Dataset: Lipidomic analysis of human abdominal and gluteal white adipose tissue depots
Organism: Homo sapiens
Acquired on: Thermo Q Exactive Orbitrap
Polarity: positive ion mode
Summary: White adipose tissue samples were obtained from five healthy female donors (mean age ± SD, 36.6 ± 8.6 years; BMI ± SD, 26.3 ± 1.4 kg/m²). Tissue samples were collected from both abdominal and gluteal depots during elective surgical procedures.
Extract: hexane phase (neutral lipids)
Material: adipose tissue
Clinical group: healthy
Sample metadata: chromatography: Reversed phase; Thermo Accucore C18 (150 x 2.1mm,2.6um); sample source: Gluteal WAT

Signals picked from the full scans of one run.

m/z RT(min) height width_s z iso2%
415.212 1.97 3.4e4 27 - -
399.359 1.97 3.1e4 29 - -
463.081 1.97 3.1e4 21 - -
765.644 1.97 2.8e4 27 - -
688.522 2.02 9.6e4 21 - -
356.279 2.02 5.7e4 64 - -
766.532 2.02 4.4e4 48 - -
299.351 2.02 2.9e4 13 - -
644.495 2.06 1.9e5 19 1 -
291.196 2.06 5.8e4 120 - -
370.129 2.06 3.9e4 72 - -
906.845 2.06 3.1e4 29 - -
424.203 2.06 2.8e4 29 - -
299.177 2.11 3.3e5 13 1 -
600.469 2.11 2.8e5 19 1 -
722.506 2.11 1.0e5 19 1 -
552.394 2.11 3.8e4 99 - -
503.858 2.11 3.1e4 48 - -
304.155 2.11 2.8e4 29 - -
556.443 2.15 4.1e5 19 1 -
678.479 2.15 1.8e5 21 1 28
389.112 2.15 1.3e5 35 - -
340.249 2.15 1.1e5 16 - -
297.083 2.15 8.0e4 13 - -
411.094 2.15 7.7e4 29 - -
267.160 2.15 7.4e4 35 - -
462.331 2.15 3.7e4 72 - -
634.453 2.20 3.7e5 16 1 -
486.868 2.20 5.7e4 152 - -
590.427 2.24 8.0e5 19 1 -
512.417 2.24 6.6e5 19 1 -
279.196 2.24 7.8e4 21 - -
510.391 2.24 7.3e4 91 - -
325.237 2.24 6.2e4 67 - -
646.455 2.24 4.0e4 13 - -
696.579 2.24 3.3e4 21 - -
436.343 2.24 2.9e4 37 - -
468.390 2.28 9.4e5 19 1 -
403.233 2.28 6.2e5 11 1 -
425.215 2.28 5.4e5 11 1 -
448.291 2.28 3.2e5 11 - -
271.190 2.28 3.1e4 45 - -
421.336 2.33 1.7e5 275 - -
305.247 2.33 3.9e4 19 - -
424.364 2.37 1.1e6 16 1 -
323.222 2.37 1.4e5 16 - -
287.222 2.37 9.1e4 16 - -
369.264 2.37 6.5e4 19 - -
507.331 2.37 6.0e4 13 - -
407.337 2.37 4.5e4 11 - -
254.139 2.37 4.2e4 99 - -
448.364 2.37 3.6e4 75 - -
362.290 2.37 3.3e4 27 - -
257.100 2.37 3.2e4 16 - -
596.438 2.42 1.3e6 766 - -
380.337 2.42 7.8e5 19 1 -
363.311 2.42 2.2e5 19 - -
441.321 2.42 1.5e5 19 - -
486.379 2.42 1.4e5 19 1 -
463.304 2.42 8.5e4 13 - -
379.856 2.42 7.8e4 216 - -
376.325 2.42 4.5e4 37 - -
404.338 2.42 4.3e4 149 - -
305.269 2.42 4.1e4 16 - -
268.865 2.42 3.4e4 19 - -
442.353 2.46 2.4e5 16 1 -
419.277 2.46 1.3e5 16 - -
368.280 2.46 1.1e5 21 - -
598.444 2.46 9.9e4 555 - -
271.154 2.46 8.5e4 16 - -
293.248 2.46 8.0e4 16 - -
329.280 2.46 5.1e4 115 - -
280.235 2.46 3.7e4 96 - -
368.220 2.46 3.5e4 21 - -
290.284 2.46 3.3e4 27 - -
500.083 2.46 3.1e4 27 - -
640.464 2.51 1.1e6 763 1 10
397.295 2.51 5.3e5 16 1 -
772.543 2.51 4.2e5 566 - -
336.311 2.51 3.7e5 19 1 -
340.249 2.51 2.0e5 11 - -
319.285 2.51 1.9e5 21 - -
265.180 2.51 1.3e5 13 - -
291.232 2.51 5.2e4 35 - -
259.133 2.51 3.3e4 16 - -
490.375 2.51 3.0e4 29 - -
552.412 2.55 1.4e6 558 1 6
728.517 2.55 6.5e5 563 - -
398.327 2.55 4.4e5 19 1 -
307.191 2.55 3.1e5 11 - -
376.306 2.55 2.7e5 288 1 -
375.251 2.55 2.6e5 19 1 -
353.269 2.55 1.5e5 24 - -
384.311 2.55 6.5e4 32 - -
504.321 2.55 5.5e4 136 - -
391.225 2.55 5.1e4 11 - -
316.285 2.55 3.7e4 48 - -
388.262 2.60 1.3e6 11 1 -
331.224 2.60 1.4e5 16 - -
285.243 2.60 6.7e4 112 - -
